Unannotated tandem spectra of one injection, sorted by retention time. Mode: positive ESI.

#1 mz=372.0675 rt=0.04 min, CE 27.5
98.9848 [100] 174.9924 [65] 97.0063 [60] 327.0789 [54] 90.9773 [47] 159.0416 [38] 97.0090 [36] 158.9638 [30] 119.1375 [28] 318.2591 [27] 146.0228 [26] 222.7492 [26] 274.8298 [25] 243.9852 [25]

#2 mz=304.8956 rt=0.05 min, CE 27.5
90.9773 [100]

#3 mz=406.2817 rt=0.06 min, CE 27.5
164.9209 [100] 185.0810 [72] 97.0087 [46] 129.0185 [43] 97.0060 [43] 222.8801 [39] 260.2208 [28] 369.3434 [27] 195.8933 [25] 246.0161 [24] 98.9869 [22] 94.9607 [21] 53.9535 [20]

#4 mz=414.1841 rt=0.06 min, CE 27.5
65.9879 [100] 327.0785 [62] 65.9860 [60] 97.0068 [52] 164.9209 [35] 90.9772 [32] 403.3927 [16] 174.9319 [15] 107.0022 [14] 238.2634 [14] 162.1401 [14] 55.0399 [13] 197.9826 [13] 102.1283 [13]

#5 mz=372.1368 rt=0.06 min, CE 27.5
90.9774 [100] 97.0061 [52] 327.0776 [44] 98.9848 [36] 97.0092 [34] 174.9924 [32] 235.0501 [22] 134.8676 [20] 269.2649 [18] 221.2588 [16] 167.0169 [15] 61.9763 [15]

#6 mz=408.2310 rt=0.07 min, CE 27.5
251.0472 [100] 89.0605 [29] 133.0864 [23] 195.1231 [23] 164.9210 [15] 97.0061 [15] 177.1127 [13] 97.0091 [12] 130.1066 [8] 342.1621 [8] 104.8482 [8] 90.9773 [8] 311.1050 [8] 147.8626 [7]

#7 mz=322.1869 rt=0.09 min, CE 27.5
97.0057 [100] 90.9772 [100] 180.8947 [92] 97.0087 [91] 187.0969 [82] 157.0499 [58] 156.1871 [48] 126.1096 [43] 57.0126 [43]

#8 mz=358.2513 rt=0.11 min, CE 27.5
65.9203 [100] 164.9208 [99] 91.0550 [83] 222.8796 [47] 149.0236 [44] 97.0067 [35] 215.0839 [25] 65.9184 [22] 90.9771 [12] 222.8558 [11] 235.1865 [10] 182.8411 [9] 317.7155 [9] 337.3678 [9]

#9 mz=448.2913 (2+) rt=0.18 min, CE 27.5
306.8523 [100] 66.4018 [46] 158.9645 [39] 164.9209 [35] 90.9773 [32] 97.0063 [19] 107.9672 [17] 226.9514 [17] 66.4000 [14] 128.9540 [9] 564.0943 [8] 690.9861 [8] 816.5414 [8] 137.6998 [8]

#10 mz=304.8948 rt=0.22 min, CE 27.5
90.9773 [100] 97.0063 [4] 97.0092 [3]

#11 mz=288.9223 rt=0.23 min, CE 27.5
90.9773 [100] 220.9349 [18]

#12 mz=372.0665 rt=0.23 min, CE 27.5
97.0080 [100] 327.0779 [92] 98.9847 [83] 174.9925 [70] 90.9773 [61] 240.8102 [41] 159.0421 [38] 149.0349 [37] 85.9040 [36] 103.1242 [36] 282.0403 [35]

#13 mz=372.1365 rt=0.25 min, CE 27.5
97.0065 [100] 90.9774 [80] 98.9849 [70] 174.9926 [69] 327.0790 [41] 251.0020 [23] 164.9211 [20] 152.1838 [20] 177.7857 [19]

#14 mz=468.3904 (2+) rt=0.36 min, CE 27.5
65.8451 [100] 133.0863 [53] 89.0604 [47] 283.1761 [34] 177.1125 [25] 97.0061 [22] 128.9539 [21] 97.0095 [12] 592.1518 [10] 122.0940 [9] 108.8474 [8] 195.1229 [8] 332.2296 [8] 272.3878 [8]

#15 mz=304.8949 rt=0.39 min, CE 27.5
90.9773 [100] 97.0085 [4]

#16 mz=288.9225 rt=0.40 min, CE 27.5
90.9773 [100] 220.9349 [19] 97.0079 [4]

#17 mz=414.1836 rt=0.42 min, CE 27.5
65.9942 [100] 65.9922 [43] 327.0793 [43] 164.9212 [35] 97.0062 [29] 90.9773 [28] 230.1489 [16] 163.1704 [15] 366.8087 [15] 58.0856 [13] 332.9109 [13] 227.9626 [13] 161.9465 [12] 156.8320 [12]

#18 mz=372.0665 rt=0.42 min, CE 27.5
65.9923 [100] 97.0067 [37] 98.9848 [25] 174.9921 [21] 90.9773 [18] 65.9943 [16] 327.0779 [16] 211.9573 [11] 203.0586 [10] 363.1238 [9] 197.9812 [9] 192.8178 [9] 160.1985 [8]

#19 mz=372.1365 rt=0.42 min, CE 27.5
90.9773 [100] 98.9847 [76] 327.0782 [72] 97.0087 [63] 97.0057 [58] 270.2404 [34] 339.1450 [33] 167.1168 [32] 279.2183 [31] 127.1588 [27] 89.0110 [25] 59.9200 [25]

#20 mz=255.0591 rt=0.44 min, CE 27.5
255.0592 [100] 195.1386 [59] 128.9539 [25] 97.0087 [22] 98.9849 [22] 97.0057 [21] 95.0863 [20] 109.1021 [16] 111.0896 [11] 141.1613 [11] 198.1356 [10] 89.9266 [9]

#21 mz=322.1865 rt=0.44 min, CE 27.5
97.0073 [100] 187.0970 [65] 260.8896 [39] 89.0607 [35] 186.1116 [34] 120.0403 [33] 57.9141 [31] 305.7172 [29] 245.7190 [29] 75.9891 [27] 59.9256 [27]

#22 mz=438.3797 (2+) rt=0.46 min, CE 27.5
239.1494 [100] 133.0863 [89] 164.9209 [54] 89.0604 [52] 66.3979 [35] 66.3960 [31] 90.9772 [24] 149.1176 [22] 234.9039 [18] 232.9087 [17] 177.1127 [16] 66.3993 [14] 604.8300 [13] 97.0055 [11]

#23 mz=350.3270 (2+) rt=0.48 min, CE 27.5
151.0968 [100] 66.0408 [53] 90.9773 [44] 66.0387 [38] 89.0603 [36] 97.0077 [30] 164.9209 [26] 133.0863 [16] 431.8961 [11] 590.3807 [10] 71.0864 [10] 147.4530 [10] 105.4874 [10] 531.7797 [10]

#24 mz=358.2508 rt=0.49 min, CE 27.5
164.9210 [100] 91.0549 [84] 222.8797 [55] 149.0236 [42] 97.0069 [26] 215.0835 [20] 232.9088 [18] 75.9566 [8] 141.1682 [7] 74.0866 [7] 72.9400 [6] 83.0039 [6]

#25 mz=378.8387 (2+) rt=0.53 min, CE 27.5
164.9208 [100] 66.4000 [28] 310.8513 [10] 97.0087 [7] 66.3974 [7] 66.4015 [7] 106.9513 [7] 97.0058 [7] 186.0843 [5] 516.3129 [5] 513.9056 [5] 419.1640 [4] 274.8044 [4] 717.1823 [4]

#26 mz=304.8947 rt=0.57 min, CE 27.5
90.9773 [100] 66.0062 [14] 66.0043 [4] 97.0085 [4]

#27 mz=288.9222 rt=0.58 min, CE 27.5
90.9773 [100] 220.9350 [16] 97.0084 [3]

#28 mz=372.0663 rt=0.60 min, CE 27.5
98.9847 [100] 327.0775 [99] 174.9926 [55] 97.0060 [53] 97.0086 [38] 126.1344 [35] 295.9848 [31] 165.9610 [30] 90.9775 [30] 133.0860 [30] 211.8044 [29] 241.2403 [28] 290.7392 [27] 117.9239 [26]

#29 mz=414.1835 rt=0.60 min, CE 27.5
65.8872 [100] 97.0069 [33] 327.0786 [27] 90.9773 [18] 164.9209 [13] 336.3888 [10] 338.0079 [8] 404.1654 [8] 95.8742 [8] 176.1641 [8] 158.9648 [7] 55.9310 [7] 156.1653 [7]

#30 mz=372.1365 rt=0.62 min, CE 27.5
90.9772 [100] 327.0785 [72] 97.0058 [68] 98.9848 [57] 97.0091 [34] 92.1248 [25] 174.9929 [24] 206.2241 [20] 269.9408 [19]

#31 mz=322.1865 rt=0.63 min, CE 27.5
187.0963 [100] 97.0081 [87] 90.9774 [44] 180.8950 [42] 164.9203 [42] 219.8135 [39] 311.9008 [39] 194.1707 [39] 125.9771 [38] 122.0183 [35] 72.9073 [34] 89.0605 [33] 70.8779 [32] 52.9603 [31]

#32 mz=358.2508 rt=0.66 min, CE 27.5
164.9209 [100] 91.0549 [77] 222.8797 [51] 97.0068 [48] 149.0240 [35] 215.0842 [29] 90.9775 [16] 97.0097 [15] 275.1414 [12] 159.0219 [11] 254.7188 [11] 312.9265 [11] 267.0846 [10] 58.0564 [10]

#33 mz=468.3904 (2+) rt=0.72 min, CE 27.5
216.9229 [100] 133.0864 [92] 80.9486 [89] 89.0604 [84] 283.1761 [66] 66.4072 [53] 90.9774 [53] 66.4089 [42] 177.1125 [32] 206.8944 [30] 66.4011 [23] 158.9645 [22] 97.0060 [21] 164.9210 [21]

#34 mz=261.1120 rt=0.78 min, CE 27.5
261.1125 [100] 243.1015 [15] 217.1052 [4] 217.0861 [1]

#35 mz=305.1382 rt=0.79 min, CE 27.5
305.1387 [100] 287.1277 [90] 243.1014 [19] 261.1313 [8] 261.1120 [6] 173.0595 [4] 173.0787 [3]

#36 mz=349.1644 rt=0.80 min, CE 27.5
349.1644 [100] 331.1537 [47] 287.1275 [29] 243.1015 [11] 305.1576 [9] 331.1348 [8] 217.1050 [4] 217.0858 [4] 97.0063 [3] 261.1313 [2] 89.0604 [2] 305.1402 [2] 97.0092 [2] 331.1172 [2]

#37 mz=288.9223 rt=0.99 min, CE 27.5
90.9773 [100] 220.9350 [19] 244.2105 [7] 57.0708 [7] 117.1026 [7] 97.0060 [6] 97.0088 [6] 226.1806 [5] 100.0763 [5] 71.0864 [4] 85.0656 [4] 80.9485 [4] 160.9765 [4] 89.0603 [4]

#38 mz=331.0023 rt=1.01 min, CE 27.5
98.9848 [100] 159.0421 [25] 176.9896 [13] 174.9925 [6] 116.9953 [3]

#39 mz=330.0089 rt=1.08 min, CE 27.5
98.9848 [100] 159.0420 [24] 215.0836 [14] 174.9922 [6] 218.1392 [5] 167.1069 [5] 91.0547 [5] 176.9894 [5] 275.1410 [5] 114.0554 [4] 97.0060 [4] 97.0088 [4]

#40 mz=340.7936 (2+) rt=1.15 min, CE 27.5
164.9209 [100] 222.8795 [42] 224.8763 [25] 66.3720 [13] 66.3740 [10] 97.0080 [6] 218.1026 [6] 178.1078 [6] 166.9170 [6] 282.8356 [6] 160.0974 [4] 96.9226 [3] 423.5268 [3] 469.5479 [3]

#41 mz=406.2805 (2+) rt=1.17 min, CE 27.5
164.9210 [100] 222.8797 [75] 66.3994 [39] 66.4079 [36] 97.0077 [32] 66.4063 [25] 185.0810 [21] 66.4094 [20] 80.9484 [19] 66.4021 [19] 280.8388 [16] 66.4041 [13] 640.8662 [11] 755.4750 [10]

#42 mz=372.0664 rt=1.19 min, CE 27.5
80.9486 [100] 98.9849 [38] 57.0707 [29] 174.9928 [28] 97.0077 [27] 326.1027 [22] 253.1079 [22] 198.8625 [21] 82.9458 [20] 327.0786 [19] 60.0816 [19] 281.1747 [18] 207.1024 [17] 140.9037 [17]

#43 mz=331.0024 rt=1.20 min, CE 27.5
98.9848 [100] 159.0421 [28] 176.9898 [13] 97.0069 [8] 80.9486 [7] 82.9455 [7] 174.9925 [7] 183.1020 [7] 211.0973 [5] 164.9212 [5] 96.9222 [4] 167.9911 [3] 274.2673 [3]

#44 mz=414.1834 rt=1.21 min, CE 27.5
164.9206 [100] 97.0058 [95] 327.0790 [87] 97.0087 [87] 180.8947 [66] 82.9456 [55] 298.9009 [55] 80.9484 [52] 369.1252 [46] 180.0635 [46] 171.8575 [46] 125.8848 [42] 411.8147 [42] 70.0622 [42]

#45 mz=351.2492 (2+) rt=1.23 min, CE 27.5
87.0812 [100] 66.0031 [56] 164.9211 [48] 59.0500 [23] 97.0066 [22] 80.9485 [21] 66.0012 [15] 151.0969 [12] 214.1076 [12] 101.0603 [11] 362.5899 [8] 640.0505 [7] 135.6412 [7] 97.0094 [7]

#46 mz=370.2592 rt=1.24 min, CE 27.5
278.1109 [100] 80.9486 [79] 328.0818 [79] 240.0874 [32] 138.9067 [25] 82.9455 [24] 277.1075 [23] 97.0083 [20] 196.8656 [20] 296.1493 [17] 324.1533 [14] 327.0790 [12] 57.0707 [12] 358.8145 [12]

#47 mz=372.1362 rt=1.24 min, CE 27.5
65.9120 [100] 80.9486 [93] 82.9456 [32] 253.1075 [31] 97.0083 [30] 98.9847 [26] 174.9921 [21] 65.9140 [17] 198.8629 [14] 138.9064 [14] 167.1071 [13] 57.0707 [13] 74.9387 [11] 164.9202 [10]

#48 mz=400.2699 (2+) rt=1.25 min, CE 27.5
65.9841 [100] 80.9485 [50] 164.9207 [42] 222.8797 [38] 224.8764 [36] 97.0083 [26] 284.8502 [24] 97.0055 [12] 744.4767 [11] 89.5480 [10] 292.0154 [10] 243.8226 [9] 58.1195 [9] 127.4675 [9]

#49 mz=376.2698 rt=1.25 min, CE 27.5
80.9486 [100] 164.9210 [75] 82.9455 [67] 97.0066 [52] 220.1781 [31] 98.9845 [31] 140.9032 [21] 157.1698 [19] 201.7948 [18] 75.1050 [18] 58.9368 [18] 124.9551 [17]

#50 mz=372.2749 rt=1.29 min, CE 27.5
66.0716 [100] 80.9486 [98] 327.0783 [40] 253.1079 [37] 97.0085 [26] 138.9069 [24] 98.9847 [22] 196.8655 [19] 207.1022 [19] 164.9209 [19] 174.9924 [18] 57.0708 [17] 198.8627 [15] 82.9456 [15]

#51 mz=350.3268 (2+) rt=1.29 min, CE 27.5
151.0968 [100] 164.9208 [77] 66.2081 [61] 89.0604 [58] 80.9486 [39] 97.0063 [25] 222.8795 [22] 66.2100 [19] 133.0863 [15] 85.1018 [14] 224.8763 [13] 280.2706 [10] 499.9412 [10] 300.5346 [10]

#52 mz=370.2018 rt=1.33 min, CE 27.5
328.0818 [100] 80.9486 [93] 164.9210 [35] 237.1122 [33] 269.1391 [22] 138.9067 [19] 97.0062 [16] 97.0088 [15] 209.1180 [14] 82.9457 [13] 196.8654 [13] 278.1113 [13] 327.0793 [12] 275.9493 [11]

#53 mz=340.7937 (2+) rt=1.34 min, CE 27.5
164.9209 [100] 222.8795 [48] 65.9385 [36] 224.8765 [27] 97.0067 [11] 282.8352 [8] 149.0964 [6] 166.9167 [5] 280.8381 [4] 656.0565 [4] 544.7005 [4] 96.9223 [3] 83.8850 [3] 543.3280 [3]

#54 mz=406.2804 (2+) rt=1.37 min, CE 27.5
164.9210 [100] 222.8797 [76] 66.4013 [58] 185.0818 [27] 97.0079 [25] 80.9486 [20] 66.4032 [19] 280.8387 [16] 82.9456 [14] 66.4045 [14] 165.5016 [11] 545.6680 [10] 298.4326 [9] 78.6255 [9]

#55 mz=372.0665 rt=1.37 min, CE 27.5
65.9586 [100] 327.0783 [82] 80.9486 [63] 97.0076 [49] 221.0810 [33] 65.9606 [32] 98.9848 [22] 174.9925 [21] 294.8886 [15] 225.1127 [14] 198.8612 [13] 218.9243 [13] 138.9071 [12] 82.9456 [11]

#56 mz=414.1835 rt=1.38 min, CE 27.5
80.9486 [100] 97.0078 [97] 327.0782 [88] 164.9210 [60] 88.0764 [56] 386.1361 [46] 369.0980 [43] 88.1128 [43] 369.1247 [39] 71.9838 [38] 58.8967 [37] 209.9641 [36] 90.9776 [34] 59.0750 [33]

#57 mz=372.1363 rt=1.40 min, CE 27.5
80.9486 [100] 327.0786 [75] 221.0812 [51] 97.0082 [35] 98.9846 [28] 82.9455 [24] 138.9067 [22] 196.8653 [21] 174.9926 [17] 256.8251 [15] 96.0910 [13]

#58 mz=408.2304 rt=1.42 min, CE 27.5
164.9209 [100] 251.0475 [86] 66.0378 [47] 195.1230 [42] 222.8794 [40] 89.0604 [33] 133.0864 [31] 66.0359 [30] 80.9486 [28] 97.0071 [26] 224.8764 [22] 311.1047 [16] 82.9456 [14] 386.8268 [8]

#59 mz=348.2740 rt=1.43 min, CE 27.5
164.9209 [100] 222.8792 [26] 80.9486 [22] 97.0066 [14] 82.9457 [8] 224.9838 [6] 231.0981 [6] 267.9901 [5] 60.0702 [5] 132.0054 [4] 251.1982 [4]

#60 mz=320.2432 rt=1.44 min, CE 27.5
215.1282 [100] 71.0499 [41] 89.0604 [15]

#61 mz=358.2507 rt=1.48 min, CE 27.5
91.0549 [100] 164.9208 [85] 149.0237 [59] 222.8796 [51] 97.0070 [42] 187.1810 [39] 215.0842 [33] 80.9485 [29] 275.1411 [23] 332.6987 [17] 331.2025 [16] 209.0815 [15] 167.0345 [15] 51.9615 [12]

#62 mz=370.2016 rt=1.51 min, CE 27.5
328.0825 [100] 80.9486 [85] 164.9210 [57] 97.0059 [32] 97.0091 [26] 82.9458 [18] 327.0789 [18] 244.2456 [15] 74.0973 [14] 199.9681 [13] 138.9070 [13] 133.0194 [13] 51.8955 [11]

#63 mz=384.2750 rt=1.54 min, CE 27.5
237.1126 [100] 80.9485 [37] 283.1545 [30] 209.1179 [25] 293.1754 [19] 97.0071 [17] 164.9207 [17] 339.2173 [15] 82.9457 [14] 195.1383 [11] 207.1746 [9] 216.2526 [6] 377.3699 [5] 175.9815 [5]

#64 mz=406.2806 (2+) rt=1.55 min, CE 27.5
164.9208 [100] 222.8794 [67] 65.9908 [63] 65.9928 [43] 185.0813 [38] 97.0077 [36] 80.9486 [21] 82.9456 [17] 259.1550 [16] 663.5750 [14] 280.8380 [13] 232.9087 [13] 601.4414 [12] 265.3657 [11]

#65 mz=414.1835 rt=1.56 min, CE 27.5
327.0788 [100] 102.1284 [84] 97.0067 [74] 80.9486 [73] 90.9772 [69] 164.9207 [61] 82.9456 [51] 180.8942 [45] 81.9459 [33] 371.7384 [31] 266.2652 [30] 56.0583 [28] 117.0778 [27]

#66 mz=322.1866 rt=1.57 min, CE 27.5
66.0206 [100] 80.9486 [65] 234.1575 [48] 97.0067 [42] 66.0226 [30] 199.1699 [16] 217.1331 [14] 89.0605 [13] 164.9207 [13] 187.0969 [12] 161.0807 [11] 157.0498 [11] 78.0262 [10] 266.9353 [10]

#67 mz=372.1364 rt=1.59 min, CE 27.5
80.9485 [100] 327.0784 [67] 97.0068 [56] 174.9928 [55] 98.9848 [50] 82.9457 [25] 250.9998 [25] 164.9214 [24] 140.9035 [23] 325.7748 [21] 148.0177 [20]

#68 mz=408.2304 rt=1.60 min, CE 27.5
164.9208 [100] 251.0473 [81] 66.0917 [79] 89.0604 [48] 222.8793 [38] 195.1234 [35] 80.9486 [24] 97.0080 [24] 133.0864 [21] 224.8763 [18] 311.1046 [16] 90.9772 [12] 97.0051 [10] 283.8743 [7]

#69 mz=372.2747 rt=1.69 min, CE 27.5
60.0817 [100] 90.9773 [55] 97.0072 [48] 326.2168 [48] 98.9847 [44] 281.2114 [43] 57.0707 [34] 80.9485 [31] 327.0777 [31] 164.9207 [28] 174.9921 [20] 309.2072 [18] 82.9454 [15] 239.0171 [13]

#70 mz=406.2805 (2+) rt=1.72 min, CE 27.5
65.9998 [100] 222.8795 [96] 164.9209 [82] 185.0812 [38] 97.0083 [33] 80.9487 [21] 82.9456 [16] 280.8389 [13] 97.0055 [12] 270.9061 [12] 443.2944 [11] 399.6398 [11] 234.1945 [10] 682.2438 [10]

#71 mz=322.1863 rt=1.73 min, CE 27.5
97.0080 [100] 80.9486 [80] 187.0972 [51] 57.0708 [31] 180.8949 [30] 147.9984 [24] 203.0904 [23] 71.9932 [20] 89.0604 [20] 259.2115 [20] 136.9953 [20]

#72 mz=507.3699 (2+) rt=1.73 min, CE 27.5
89.0604 [100] 133.0863 [95] 177.1123 [39] 306.8523 [20] 221.1389 [17] 85.1019 [16] 71.0863 [15] 149.1177 [15] 87.0448 [14] 97.0062 [12] 164.9209 [9] 97.0089 [9] 878.6968 [9] 199.1257 [8]

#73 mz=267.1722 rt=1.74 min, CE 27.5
98.9848 [100] 211.1332 [74] 159.0420 [25] 165.0914 [14] 183.1019 [10] 57.0708 [6] 155.0470 [4] 147.0807 [3]

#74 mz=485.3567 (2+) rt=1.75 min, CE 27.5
133.0863 [100] 89.0604 [92] 177.1125 [46] 97.0066 [23] 71.0863 [22] 199.1258 [18] 85.1019 [17] 87.0449 [15] 124.0812 [15] 221.1389 [13] 149.1177 [12] 164.9213 [10] 80.9487 [9] 134.0897 [9]

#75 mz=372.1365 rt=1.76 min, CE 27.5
97.0079 [100] 80.9486 [80] 98.9848 [65] 327.0782 [43] 326.2162 [41] 174.9927 [35] 90.9774 [34] 60.0817 [30] 107.9675 [26] 57.0709 [24] 251.0014 [23] 207.1368 [22] 82.9456 [20] 241.2904 [20]

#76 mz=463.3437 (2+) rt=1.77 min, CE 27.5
89.0604 [100] 133.0862 [97] 177.1126 [48] 66.5715 [42] 71.0863 [21] 85.1019 [15] 221.1388 [14] 97.0063 [13] 155.0992 [13] 149.1177 [11] 164.9208 [9] 87.0447 [9] 199.1257 [8] 80.0552 [8]

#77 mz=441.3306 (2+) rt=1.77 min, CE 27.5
89.0604 [100] 133.0863 [90] 66.4038 [58] 177.1123 [39] 90.9773 [29] 85.1019 [24] 158.9648 [19] 71.0863 [18] 199.1254 [17] 102.0681 [16] 97.0063 [16] 66.4054 [15] 221.1391 [14] 87.0447 [14]

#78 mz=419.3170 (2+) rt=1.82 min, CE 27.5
133.0863 [100] 89.0604 [91] 66.3874 [79] 177.1125 [61] 71.0863 [42] 164.9210 [33] 97.0075 [31] 85.1019 [27] 149.1176 [24] 87.0447 [21] 102.0679 [15] 80.9486 [14] 124.0809 [14] 66.3856 [13]

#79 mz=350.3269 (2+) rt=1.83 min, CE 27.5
151.0967 [100] 164.9208 [84] 66.4033 [70] 89.0604 [48] 97.0074 [26] 224.8760 [19] 222.8794 [17] 57.0707 [15] 90.9772 [14] 80.9485 [12] 546.3120 [9] 66.4062 [9] 502.0642 [9] 156.4307 [9]

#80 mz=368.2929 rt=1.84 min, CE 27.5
102.1283 [100] 164.9208 [47] 232.9081 [16] 97.0084 [7] 96.9222 [6] 318.8458 [6] 80.9487 [6] 333.2798 [5] 97.0055 [5] 101.0604 [5] 300.8359 [4] 299.1650 [3] 303.7058 [3] 191.9792 [3]

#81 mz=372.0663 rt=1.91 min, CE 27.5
65.9937 [100] 98.9848 [38] 65.9917 [34] 327.0789 [33] 97.0088 [26] 269.2679 [24] 174.9926 [24] 80.9486 [18] 250.9996 [18] 97.0057 [17] 90.9774 [14] 318.9199 [13] 56.9956 [13] 294.3340 [12]

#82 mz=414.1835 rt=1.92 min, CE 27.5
327.0785 [100] 80.9485 [85] 90.9773 [83] 97.0087 [55] 369.1274 [47] 164.9211 [45] 97.0062 [39] 82.9457 [37] 220.9350 [35] 155.1241 [34] 113.1061 [30] 283.0830 [29] 102.1285 [28] 347.2825 [28]

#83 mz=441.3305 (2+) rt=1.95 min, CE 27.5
133.0862 [100] 89.0604 [92] 66.2017 [49] 177.1125 [39] 71.0864 [31] 90.9773 [27] 85.1018 [21] 149.1175 [18] 158.9642 [17] 97.0072 [16] 221.1388 [14] 199.1254 [13] 107.0708 [10] 87.0448 [9]

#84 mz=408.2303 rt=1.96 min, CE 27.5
251.0470 [100] 65.9999 [68] 164.9210 [44] 195.1236 [37] 133.0862 [36] 89.0604 [31] 222.8796 [30] 80.9486 [29] 97.0065 [21] 224.8762 [18] 311.1053 [14] 65.9981 [12] 62.0316 [7] 149.0236 [7]

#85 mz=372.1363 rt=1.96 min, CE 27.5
65.9155 [100] 65.9135 [57] 98.9847 [43] 80.9485 [39] 327.0779 [30] 97.0057 [30] 90.9772 [27] 174.9924 [27] 97.0087 [19] 164.9209 [15] 312.3825 [14] 82.9456 [14] 324.0973 [13] 254.2209 [13]

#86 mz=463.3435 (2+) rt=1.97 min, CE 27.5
66.4039 [100] 133.0863 [85] 89.0603 [78] 66.4119 [32] 66.4017 [30] 66.4105 [29] 97.0062 [26] 66.4091 [26] 223.0641 [21] 71.0863 [20] 66.4057 [17] 80.9486 [16] 608.0329 [16] 318.9335 [16]

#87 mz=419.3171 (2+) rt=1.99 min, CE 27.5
133.0863 [100] 89.0604 [82] 177.1124 [44] 66.2475 [33] 71.0864 [30] 85.1019 [18] 149.1175 [17] 66.2455 [16] 164.9210 [16] 97.0087 [11] 97.0057 [11] 221.1393 [10] 80.9486 [9] 224.8766 [9]

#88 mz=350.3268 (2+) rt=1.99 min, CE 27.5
65.9308 [100] 151.0968 [98] 164.9209 [72] 89.0604 [59] 224.8764 [29] 90.9774 [21] 222.8797 [19] 97.0085 [19] 97.0056 [16] 85.1019 [12] 57.0707 [10] 387.8102 [10] 107.0709 [10] 71.0863 [9]

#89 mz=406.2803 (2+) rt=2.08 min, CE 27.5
65.8770 [100] 222.8792 [54] 164.9209 [52] 185.0816 [35] 97.0081 [27] 82.9456 [20] 129.0187 [13] 259.1547 [11] 80.9485 [11] 280.8381 [9] 86.1293 [9] 220.9350 [9] 312.8211 [9] 164.9269 [8]

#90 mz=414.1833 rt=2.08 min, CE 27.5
327.0786 [100] 164.9211 [42] 80.9486 [38] 82.9456 [36] 97.0056 [33] 369.1256 [28] 97.0086 [28] 90.9772 [26] 145.8224 [18] 250.2141 [17] 334.2139 [16] 81.0570 [16] 89.8935 [15] 99.0300 [15]

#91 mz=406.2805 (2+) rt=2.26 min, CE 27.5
65.8788 [100] 222.8796 [52] 164.9210 [52] 185.0814 [34] 97.0081 [31] 82.9457 [22] 223.0639 [21] 80.9486 [19] 280.8380 [11] 757.8613 [9] 481.4164 [9] 769.2649 [9] 323.8978 [8] 476.0294 [8]

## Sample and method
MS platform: Thermo Q Exactive Orbitrap
Method: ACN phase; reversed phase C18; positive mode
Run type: blank
Title: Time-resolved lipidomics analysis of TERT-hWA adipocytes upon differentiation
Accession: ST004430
